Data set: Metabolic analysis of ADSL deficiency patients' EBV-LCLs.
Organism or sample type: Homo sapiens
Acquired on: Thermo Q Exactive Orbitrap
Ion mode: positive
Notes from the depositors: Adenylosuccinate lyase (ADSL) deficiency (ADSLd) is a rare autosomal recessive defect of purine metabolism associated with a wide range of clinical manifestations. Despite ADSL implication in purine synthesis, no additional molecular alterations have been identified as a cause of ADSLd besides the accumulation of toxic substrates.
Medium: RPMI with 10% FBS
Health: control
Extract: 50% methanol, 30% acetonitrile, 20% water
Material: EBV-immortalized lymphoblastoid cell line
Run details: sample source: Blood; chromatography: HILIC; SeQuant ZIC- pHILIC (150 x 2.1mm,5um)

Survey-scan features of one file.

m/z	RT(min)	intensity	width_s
140.071	5.43	8.8e4	16
162.113	5.45	1.7e5	27
237.153	5.45	1.5e5	16
159.077	5.45	1.0e5	53
171.121	5.45	8.1e4	23
112.039	5.45	8.1e4	30
274.910	5.47	1.5e5	49
185.092	5.47	1.4e5	87
406.203	5.47	1.3e5	68
239.089	5.47	1.2e5	61
261.144	5.47	1.2e5	57
197.117	5.47	1.0e5	66
188.958	5.47	8.8e4	61
244.093	5.49	5.3e5	18
205.118	5.49	4.3e5	24
266.075	5.49	3.4e5	14
212.033	5.49	8.7e4	75
256.059	5.52	1.5e5	66
127.050	5.54	5.6e5	29
362.023	5.54	9.7e4	30
141.114	5.56	9.4e5	27
432.068	5.56	8.7e4	37
104.107	5.58	9.8e5	93
112.051	5.58	4.6e5	22
229.141	5.58	1.4e5	5
186.222	5.58	9.1e4	80
275.258	5.60	9.0e4	77
318.900	5.60	8.7e4	56
134.118	5.64	2.5e5	32
172.170	5.64	8.9e4	33
204.134	5.66	1.3e5	25
206.140	5.68	1.3e5	43
155.082	5.68	9.7e4	19
269.111	5.68	8.2e4	67
284.134	5.71	1.3e5	28
113.035	5.71	8.4e4	19
110.071	5.73	9.2e4	65
80.131	5.75	7.0e5	6
262.144	5.75	8.8e4	10
126.066	5.75	8.5e4	53
173.092	5.77	5.1e5	38
98.984	5.77	2.6e5	32
252.997	5.77	2.4e5	99
167.082	5.77	1.6e5	61
89.071	5.77	1.3e5	15
483.408	5.77	8.5e4	52
360.047	5.79	1.1e5	48
152.057	5.83	3.4e5	19
212.081	5.83	1.0e5	19
258.108	5.83	8.9e4	16
72.081	5.85	5.7e5	9
202.043	5.85	1.1e5	9
139.050	5.87	1.3e5	10
215.101	5.87	1.2e5	13
228.084	5.87	1.1e5	73
212.112	5.87	9.4e4	20
107.060	5.87	9.2e4	8
126.131	5.89	4.2e5	16
134.081	5.89	1.3e5	44
190.013	5.89	1.3e5	14
180.102	5.89	1.2e5	20
161.092	5.89	8.8e4	78
444.087	5.89	8.8e4	23
236.113	5.89	8.4e4	47
171.105	5.89	8.2e4	58
174.039	5.92	5.6e5	18
214.099	5.92	2.5e5	31
367.144	5.92	1.8e5	18
247.129	5.92	1.2e5	24
72.081	5.94	1.1e6	5
203.139	5.94	5.0e5	25
159.113	5.94	3.2e5	19
126.149	5.94	2.8e5	15
212.065	5.94	1.6e5	10
257.074	5.94	1.5e5	15
140.071	5.94	8.5e4	15
206.102	5.96	2.7e5	34
176.092	5.96	1.9e5	23
381.188	5.96	1.4e5	14
191.128	5.96	1.1e5	43
168.102	5.96	9.3e4	53
188.054	5.96	8.9e4	13
126.122	5.98	4.1e5	6
196.080	5.98	2.5e5	26
509.350	5.98	1.3e5	10
126.118	5.98	1.2e5	8
395.356	5.98	8.5e4	10
260.053	5.98	8.2e4	20
357.203	5.98	8.2e4	14
214.069	5.98	8.1e4	10
126.151	6.00	5.1e5	16
126.122	6.00	4.4e5	11
126.098	6.00	2.4e5	19
356.218	6.00	2.1e5	19
212.103	6.00	1.9e5	36
212.128	6.00	1.7e5	10
162.050	6.00	1.1e5	14
142.117	6.00	1.0e5	73
316.057	6.00	1.0e5	19
546.488	6.00	9.8e4	25
118.100	6.00	9.3e4	8
365.252	6.00	8.2e4	16
72.081	6.02	9.9e5	13
126.140	6.02	6.9e5	15
103.125	6.02	4.7e5	19
126.176	6.02	2.7e5	9
276.065	6.02	2.3e5	18
213.094	6.02	2.1e5	39
337.224	6.02	2.1e5	20
220.106	6.02	1.4e5	18
312.180	6.02	1.3e5	11
264.159	6.02	1.2e5	20
140.068	6.02	1.1e5	15
232.118	6.02	9.1e4	77
338.161	6.02	9.0e4	81
273.134	6.02	8.9e4	9
81.045	6.04	8.5e5	8
454.134	6.04	3.4e5	24
118.091	6.04	1.6e5	13
215.094	6.04	1.4e5	42
95.024	6.04	1.4e5	28
119.084	6.04	1.2e5	15
123.041	6.04	1.1e5	5
786.598	6.04	1.0e5	16
314.179	6.04	8.8e4	15
198.124	6.06	1.1e6	21
210.093	6.06	4.7e5	21
170.100	6.06	4.7e5	19
79.125	6.06	2.8e5	19
212.106	6.06	2.6e5	39
317.211	6.06	1.5e5	15
366.284	6.06	1.2e5	15
246.134	6.06	1.1e5	64
168.069	6.06	1.0e5	31
252.160	6.06	1.0e5	35
288.253	6.06	9.6e4	11
760.584	6.08	2.3e5	24
456.131	6.08	1.2e5	21
226.107	6.08	1.1e5	16
211.127	6.08	9.2e4	13
120.091	6.08	9.1e4	21
81.128	6.08	8.2e4	6
127.134	6.10	4.7e5	19
195.088	6.10	3.9e5	30
452.137	6.10	3.7e5	23
126.143	6.10	3.4e5	19
126.144	6.10	2.7e5	15
224.128	6.10	2.4e5	25
174.076	6.10	8.5e4	24
126.133	6.13	8.7e5	9
126.132	6.13	7.6e5	19
508.347	6.13	3.4e5	20
126.175	6.13	3.2e5	14
212.087	6.13	2.2e5	38
126.126	6.13	2.2e5	25
126.097	6.13	2.1e5	13
128.143	6.13	1.7e5	23
126.146	6.13	1.7e5	20
412.351	6.13	1.2e5	11
130.123	6.13	9.4e4	15
115.076	6.13	9.3e4	25
401.194	6.13	8.3e4	13
212.179	6.13	8.1e4	30
98.984	6.15	2.6e5	15
212.085	6.15	2.5e5	44
306.181	6.15	1.4e5	31
154.134	6.15	1.2e5	6
438.305	6.15	1.1e5	15
199.108	6.15	1.0e5	13
212.064	6.15	1.0e5	8
237.170	6.15	9.9e4	9
193.095	6.17	2.7e5	25
244.129	6.17	1.5e5	13
180.045	6.17	1.4e5	11
318.155	6.17	1.2e5	6
197.117	6.17	8.8e4	11
88.076	6.19	1.2e6	10
126.123	6.19	3.6e5	15
126.152	6.19	3.3e5	8
296.150	6.19	1.1e5	13
107.061	6.19	8.4e4	16
212.128	6.21	1.3e5	8
143.118	6.21	1.1e5	8
115.095	6.21	9.4e4	10
81.045	6.23	7.9e5	10
194.102	6.23	5.3e5	20
141.114	6.25	9.0e5	44
185.165	6.25	2.0e5	16
138.055	6.25	1.5e5	16
780.633	6.25	1.3e5	5
349.994	6.29	1.2e5	6
351.991	6.29	1.1e5	5
255.967	6.31	1.6e5	11
154.086	6.31	1.5e5	6
98.984	6.33	2.0e5	9
275.952	6.33	1.9e5	15
217.993	6.33	1.5e5	24
366.051	6.33	1.3e5	11
116.035	6.36	8.0e5	5
215.103	6.36	1.4e5	14
